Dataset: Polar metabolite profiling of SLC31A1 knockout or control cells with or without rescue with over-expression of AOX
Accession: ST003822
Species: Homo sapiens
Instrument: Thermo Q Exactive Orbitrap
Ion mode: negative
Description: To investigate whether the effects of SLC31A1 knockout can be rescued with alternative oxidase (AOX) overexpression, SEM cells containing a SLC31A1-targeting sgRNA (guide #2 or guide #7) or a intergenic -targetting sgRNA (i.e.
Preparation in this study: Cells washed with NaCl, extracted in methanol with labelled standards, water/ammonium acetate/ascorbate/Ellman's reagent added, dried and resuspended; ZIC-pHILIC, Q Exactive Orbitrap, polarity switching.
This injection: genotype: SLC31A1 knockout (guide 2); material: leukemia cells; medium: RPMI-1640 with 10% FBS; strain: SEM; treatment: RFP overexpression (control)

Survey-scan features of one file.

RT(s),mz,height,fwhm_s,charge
584,248.078,1.3e5,10,-
584,90.028,1.1e5,13,-
584,300.036,9.7e4,12,-
584,294.994,7.8e4,9,-
586,566.115,2.9e5,20,-
586,584.125,2.7e5,18,1
586,229.012,2.6e5,10,-
586,129.014,2.4e5,10,-
586,337.078,2.2e5,14,-
586,405.029,1.3e5,27,-
586,227.202,1.1e5,33,-
586,114.056,1.0e5,12,-
586,423.115,9.9e4,26,-
586,128.007,9.1e4,6,-
586,421.042,7.7e4,10,-
587,335.044,7.8e5,3,-
587,334.047,2.0e5,3,-
587,353.054,1.6e5,5,-
587,350.037,7.7e4,15,-
587,423.040,2.8e5,16,-
587,382.049,1.6e5,10,-
587,276.045,1.6e5,25,-
587,602.136,1.2e5,15,1
587,185.987,1.2e5,34,-
587,112.999,1.0e5,9,-
587,433.063,8.6e4,7,-
587,281.028,8.1e4,16,-
587,467.085,7.7e4,6,-
588,339.058,1.6e6,15,1
588,390.037,7.7e5,14,-
588,425.004,4.9e5,10,-
588,443.014,4.5e5,13,-
588,441.050,1.6e5,16,-
588,617.034,1.0e5,10,-
588,520.991,8.7e4,13,-
589,71.014,1.3e6,9,-
589,365.054,6.3e5,10,-
589,347.043,6.0e5,10,-
589,130.999,4.8e5,22,-
589,127.999,4.7e5,46,-
589,228.052,3.7e5,16,-
589,166.044,2.8e5,22,-
589,189.052,2.7e5,34,-
589,364.058,2.3e5,9,-
589,217.016,2.0e5,19,-
589,86.033,1.5e5,16,-
589,598.038,1.4e5,13,-
589,175.017,1.3e5,9,-
589,154.981,1.3e5,10,-
589,461.025,1.2e5,12,-
589,429.031,9.0e4,10,-
589,365.084,8.9e4,14,-
589,241.036,8.8e4,7,-
589,467.106,8.6e4,12,-
589,301.056,8.2e4,4,-
590,245.972,9.6e5,13,-
590,217.036,3.8e5,21,-
590,447.992,3.3e5,17,-
590,421.074,2.7e5,14,-
590,411.048,2.6e5,14,-
590,211.035,2.5e5,21,-
590,578.961,2.0e5,21,-
590,177.004,1.9e5,7,-
590,331.031,1.4e5,13,-
590,481.039,1.4e5,10,-
590,94.030,1.3e5,9,-
590,103.040,1.3e5,9,-
590,854.061,1.1e5,6,-
590,348.046,9.3e4,9,-
590,397.100,7.8e4,16,-
591,515.056,1.6e5,12,1
591,658.035,1.1e5,13,1
592,346.057,1.2e6,14,-
592,210.034,1.2e6,19,-
592,134.047,7.4e5,18,-
592,78.959,6.0e5,15,-
592,853.059,4.1e5,13,-
592,290.968,3.2e5,12,-
592,177.041,3.2e5,15,-
592,102.028,2.0e5,28,-
592,208.047,2.0e5,19,-
592,165.060,1.7e5,22,-
592,466.003,1.7e5,18,-
592,318.095,1.6e5,9,-
592,533.066,1.4e5,9,1
592,345.083,1.3e5,5,-
592,187.025,1.2e5,16,-
592,343.030,1.1e5,9,-
592,381.543,1.1e5,9,-
592,368.010,1.1e5,13,-
592,448.994,1.0e5,12,-
592,157.051,9.2e4,7,-
592,231.015,8.3e4,7,-
593,323.029,1.1e6,12,1
593,640.029,1.6e5,13,-
593,425.963,9.4e4,15,-
593,71.014,1.1e6,12,-
593,131.024,3.8e5,18,-
593,100.012,2.8e5,19,-
593,96.977,2.1e5,129,-
593,146.982,1.9e5,16,-
593,313.045,1.6e5,7,-
593,161.036,1.6e5,51,-
593,89.013,1.3e5,10,-
593,139.004,1.1e5,34,-
593,246.975,9.7e4,11,-
593,303.054,9.7e4,10,-
593,387.058,9.4e4,51,-
593,124.040,9.1e4,9,-
593,537.112,8.9e4,9,-
593,481.541,7.8e4,10,-
594,429.059,2.5e5,17,-
594,599.019,1.0e5,10,-
594,444.018,7.9e4,13,-
595,230.067,1.4e5,6,-
595,138.986,1.1e5,18,-
595,454.093,1.1e5,43,-
595,242.176,9.9e4,7,-
595,541.085,9.7e4,13,1
595,512.089,8.9e4,16,-
595,158.925,8.8e4,6,-
596,257.982,5.6e5,3,-
596,320.063,5.3e5,28,1
596,294.050,4.4e5,12,-
596,152.981,3.5e5,22,-
596,559.098,1.5e5,10,1
596,115.040,1.5e5,68,-
596,174.013,1.3e5,24,-
596,259.985,1.2e5,4,-
596,361.041,1.2e5,16,-
596,308.982,1.2e5,4,-
596,601.073,1.1e5,6,-
596,397.044,1.1e5,12,-
596,483.080,1.1e5,4,-
596,380.052,1.1e5,24,-
596,338.074,1.0e5,4,-
596,284.041,9.7e4,12,-
596,84.017,9.5e4,6,-
596,641.028,9.4e4,12,-
597,231.051,1.2e6,11,-
597,249.026,1.1e5,21,-
597,362.042,8.9e4,13,-
598,302.534,5.2e5,14,-
598,175.017,1.5e5,6,-
598,258.039,1.4e5,9,-
598,140.983,1.2e5,28,-
598,128.007,1.1e5,23,-
598,147.078,1.1e5,12,-
598,84.009,9.3e4,41,-
599,417.053,5.8e5,12,-
599,112.988,5.8e5,6,-
599,440.999,2.3e5,12,1
599,199.171,1.5e5,66,-
599,232.055,1.5e5,9,-
599,400.046,1.0e5,13,-
599,253.050,8.8e4,12,-
599,315.036,8.7e4,10,-
600,424.043,7.4e5,9,-
600,406.032,6.8e5,10,-
600,613.144,1.6e5,9,-
600,479.085,1.4e5,24,-
601,98.025,2.6e5,142,-
601,755.081,2.0e5,9,-
601,377.035,1.3e5,6,-
601,656.026,1.1e5,12,1
601,129.030,1.1e5,27,-
601,531.051,9.4e4,10,-
601,152.035,9.4e4,33,-
601,123.056,8.7e4,7,-
602,201.004,8.7e5,19,-
602,399.042,5.7e5,16,-
602,207.004,1.4e5,10,-
602,421.025,1.4e5,11,-
602,170.010,1.3e5,7,-
602,593.101,1.0e5,21,-
602,157.087,1.0e5,7,-
602,635.050,1.0e5,18,-
602,233.011,9.8e4,16,-
602,151.052,9.0e4,18,-
604,127.004,1.4e6,4,-
604,634.048,4.0e5,13,-
604,76.012,3.5e5,13,-
604,209.019,3.2e5,16,-
604,72.993,2.5e5,12,-
604,115.076,1.5e5,90,-
604,77.013,1.2e5,12,-
604,438.023,1.0e5,12,-
604,171.067,1.0e5,29,-
604,263.089,8.5e4,14,-
604,165.067,8.1e4,21,-
605,598.104,1.6e5,8,-
605,549.094,1.2e5,15,-
605,456.993,1.1e5,9,1
605,164.028,1.3e6,16,1
605,118.998,2.3e5,10,-
605,438.983,1.8e5,10,1
605,154.003,1.5e5,9,-
605,189.021,1.4e5,13,-
605,142.015,1.3e5,32,-
605,134.025,1.0e5,12,-
605,153.946,8.6e4,51,-
605,223.025,8.5e4,10,-
605,102.020,8.2e4,6,-
606,422.027,1.3e6,13,-
606,437.020,6.3e5,12,-
606,228.997,4.2e5,16,-
607,163.030,2.8e5,7,-
607,251.041,2.1e5,23,-
607,197.995,1.7e5,9,-
607,163.018,1.4e5,7,-
607,246.062,8.8e4,10,-
607,99.020,7.8e4,10,-
608,459.003,8.7e4,11,-
608,452.993,1.3e5,10,-
608,207.005,1.2e5,11,-
608,207.023,1.2e5,9,-
608,121.041,1.1e5,41,-
608,140.035,9.8e4,36,-
608,287.041,8.0e4,17,-
610,455.086,1.6e5,8,-
610,408.047,8.3e4,8,-
610,310.989,8.3e4,15,-
610,172.958,8.0e4,16,-
611,391.033,9.7e5,3,1
611,367.052,8.1e5,3,1
611,257.982,5.1e5,4,-
611,381.049,5.0e5,3,-
611,347.041,4.7e5,13,1
611,385.063,4.5e5,3,1
611,351.038,4.2e5,3,1
611,363.038,2.9e5,5,-
611,390.037,2.7e5,3,-
611,197.995,2.0e5,24,-
611,175.032,1.7e5,9,-
611,262.057,1.6e5,11,-
611,154.003,1.5e5,12,-
611,175.017,1.5e5,8,-
611,146.025,1.2e5,50,-
611,555.065,1.2e5,9,-
611,232.046,1.0e5,11,-
611,107.999,9.9e4,11,-
611,449.074,9.2e4,26,-
611,87.045,8.2e4,24,-
613,302.052,2.9e5,28,-
613,294.084,1.5e5,21,-
613,399.058,1.3e5,27,-
613,150.002,1.0e5,55,-
613,112.004,9.6e4,30,-
614,337.042,5.9e5,17,-
614,366.069,9.6e4,48,-
614,101.061,8.6e4,14,-
614,231.028,8.4e4,8,-
615,385.027,1.9e5,16,-
615,424.046,9.6e4,11,-
616,103.004,1.0e6,14,-
616,431.084,3.5e5,24,-
616,178.008,1.1e5,20,-
616,205.036,9.7e4,20,-
616,338.045,9.0e4,12,-
616,189.021,8.4e4,9,-
617,407.009,1.5e5,8,-
617,106.023,4.6e5,21,-
617,86.025,2.2e5,18,-
617,105.023,8.7e4,18,-
617,367.070,8.0e4,14,-
619,127.004,1.2e6,11,-
619,395.028,1.2e6,15,1
619,362.006,4.3e5,15,-
619,361.023,3.4e5,5,-
619,394.032,3.1e5,15,-
619,376.021,2.5e5,15,-
619,369.032,2.0e5,14,-
619,459.078,2.0e5,20,-
619,172.025,1.7e5,23,-
619,351.094,1.5e5,42,-
619,107.024,1.4e5,11,-
619,387.042,1.2e5,12,-
619,175.033,1.1e5,8,-
619,114.056,1.1e5,42,-
619,360.027,1.1e5,5,-
619,304.992,9.6e4,8,-
619,129.039,9.5e4,18,-
619,365.017,7.9e4,23,-
620,229.012,1.3e5,15,-
620,257.982,2.4e5,6,-
620,116.035,1.6e5,145,-
620,329.052,1.1e5,12,-
622,78.959,7.4e5,9,-
622,407.084,6.3e5,36,-
622,198.986,2.3e5,42,-
622,309.047,2.0e5,18,-
622,154.003,1.4e5,15,-
622,355.016,1.3e5,10,-
622,463.074,1.2e5,13,-
622,527.069,1.2e5,17,1
622,154.995,1.1e5,9,-
622,271.046,8.6e4,15,-
622,166.055,8.5e4,33,-
622,296.071,7.8e4,14,-
623,261.949,6.5e5,20,-
623,322.045,4.3e5,9,-
623,194.947,1.8e5,11,-
623,171.103,1.2e5,56,-
623,350.038,1.2e5,14,-
623,229.977,1.2e5,23,-
623,133.055,9.3e4,6,-
623,231.015,8.2e4,13,-
623,356.063,8.0e4,11,-
625,333.060,5.6e5,9,-
625,295.068,5.2e5,26,-
625,259.023,2.6e5,12,-
625,437.075,7.7e4,9,-
625,319.012,1.0e6,8,1
625,348.026,4.8e5,12,-
625,275.022,2.9e5,6,-
625,318.016,2.6e5,8,-
625,243.063,2.5e5,9,-
625,333.029,2.2e5,9,-
625,176.936,2.0e5,11,-
625,187.025,1.9e5,24,-
625,389.074,1.6e5,17,-
625,305.033,1.4e5,9,-
625,200.986,1.2e5,38,-
625,247.027,9.7e4,8,-
625,365.037,8.0e4,14,-
626,273.073,5.4e5,12,-
626,345.058,4.7e5,11,-
626,112.988,4.4e5,5,-
626,133.009,2.0e5,11,-
626,233.031,1.7e5,18,-
626,257.982,1.6e5,5,-
626,360.026,1.4e5,4,-
626,421.063,1.4e5,20,-
626,321.028,1.3e5,20,-
626,213.041,1.3e5,11,-
626,279.073,1.1e5,8,-
626,221.030,1.0e5,15,-
626,195.030,9.7e4,12,-
626,132.973,9.2e4,8,-
626,288.997,8.7e4,8,-
626,263.944,8.5e4,15,-
628,461.058,6.8e5,11,1
628,279.036,2.3e5,19,1
628,257.030,1.6e5,14,-
628,465.090,1.5e5,12,-
628,481.065,1.3e5,13,-
628,539.070,1.2e5,15,-
628,365.054,1.2e5,6,-
628,536.058,8.2e4,9,-
628,380.065,8.9e5,17,-
628,303.036,7.2e5,12,1
628,537.054,4.2e5,9,-
628,425.094,3.6e5,39,-
628,259.046,2.1e5,22,-
628,507.044,2.1e5,6,-
628,521.116,1.6e5,18,-
628,426.042,1.4e5,14,-
628,408.087,1.2e5,29,-
628,357.970,1.2e5,16,-
628,215.033,1.1e5,9,-
628,521.059,9.8e4,28,-
628,451.053,9.3e4,6,-
628,599.111,8.2e4,22,-
629,379.069,2.1e5,24,-
629,127.004,1.1e6,9,-
629,125.024,2.5e5,20,-
629,239.078,1.9e5,12,-
629,347.003,1.6e5,6,-
629,395.064,1.3e5,7,-
629,171.067,1.0e5,6,-
629,333.047,9.0e4,7,-
631,538.056,7.6e4,8,-
631,168.991,1.6e6,11,-
631,377.014,1.1e6,15,-
631,392.016,1.1e6,9,-
631,161.046,1.1e6,14,-
631,88.988,8.4e5,26,-
631,78.959,6.5e5,8,-
631,579.103,1.9e5,12,-
631,249.062,1.7e5,14,-
631,381.069,1.6e5,15,-
631,326.974,1.5e5,16,-
631,257.982,1.1e5,8,-
631,390.037,9.8e4,3,-
631,221.060,9.5e4,11,-
631,120.999,8.9e4,15,-
631,108.992,8.7e4,6,-
632,423.071,2.7e5,33,-
632,197.996,2.6e5,18,-
632,324.066,1.3e5,24,-
632,197.913,9.1e4,20,-
634,378.017,1.3e5,18,-
634,135.013,1.2e5,8,-
634,325.042,8.4e4,5,-
635,422.964,3.0e5,21,-
635,135.024,1.1e6,8,-
635,247.046,6.2e5,14,-
635,72.993,3.4e5,6,-
635,135.047,2.4e5,8,-
635,493.064,1.4e5,27,-
